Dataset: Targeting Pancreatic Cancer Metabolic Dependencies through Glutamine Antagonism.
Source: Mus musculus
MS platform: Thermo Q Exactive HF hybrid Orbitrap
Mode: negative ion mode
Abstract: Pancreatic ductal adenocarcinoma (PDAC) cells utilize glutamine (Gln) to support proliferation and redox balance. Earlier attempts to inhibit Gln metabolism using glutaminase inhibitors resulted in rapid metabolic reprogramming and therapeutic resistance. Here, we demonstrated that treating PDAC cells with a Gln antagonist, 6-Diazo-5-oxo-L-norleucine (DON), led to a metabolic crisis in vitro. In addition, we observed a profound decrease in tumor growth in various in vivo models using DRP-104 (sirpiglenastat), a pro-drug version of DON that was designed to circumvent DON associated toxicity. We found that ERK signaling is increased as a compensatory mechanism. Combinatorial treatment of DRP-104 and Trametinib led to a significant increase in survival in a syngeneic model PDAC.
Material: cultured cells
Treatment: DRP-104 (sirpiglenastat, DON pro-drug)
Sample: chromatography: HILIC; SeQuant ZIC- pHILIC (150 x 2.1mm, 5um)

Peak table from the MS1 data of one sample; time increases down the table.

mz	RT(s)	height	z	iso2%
76.9569	1149	2.7e4	-	-
94.9624	1152	1.1e5	-	-
158.9430	1152	5.1e4	-	-
127.9824	1153	4.5e4	-	-
77.9683	1153	3.9e4	-	-
121.8406	1153	2.9e4	-	-
154.9112	1153	2.8e4	-	-
237.1235	1155	5.7e4	-	-
111.0074	1156	4.8e4	-	-
313.1844	1157	3.5e4	-	-
169.0973	1160	4.9e4	-	-
155.9457	1160	4.9e4	-	-
319.0622	1160	4.7e4	-	-
327.0762	1160	4.2e4	-	-
321.1988	1160	4.0e4	-	-
91.0055	1161	3.7e4	-	-
139.0058	1163	1.1e5	-	-
158.9430	1164	4.3e4	-	-
185.0896	1164	3.1e4	-	-
94.9625	1165	1.2e5	-	-
80.9640	1165	9.4e4	-	-
91.0050	1165	4.9e4	-	-
77.9682	1165	3.4e4	-	-
121.8384	1165	2.8e4	-	-
77.9684	1169	3.6e4	-	-
169.0973	1172	4.7e4	1	11
93.0175	1172	3.5e4	-	-
94.9626	1173	1.2e5	-	-
121.8383	1174	2.9e4	-	-
94.9961	1177	1.2e5	-	-
158.9431	1177	5.2e4	-	-
135.0284	1177	2.7e4	-	-
111.0076	1183	3.6e4	-	-
121.8402	1183	3.0e4	-	-
93.0176	1184	3.0e4	-	-
94.9627	1185	1.3e5	-	-
135.9698	1185	1.1e5	-	-
127.9829	1185	5.5e4	-	-
91.0053	1185	4.9e4	-	-
166.0150	1185	3.0e4	-	-
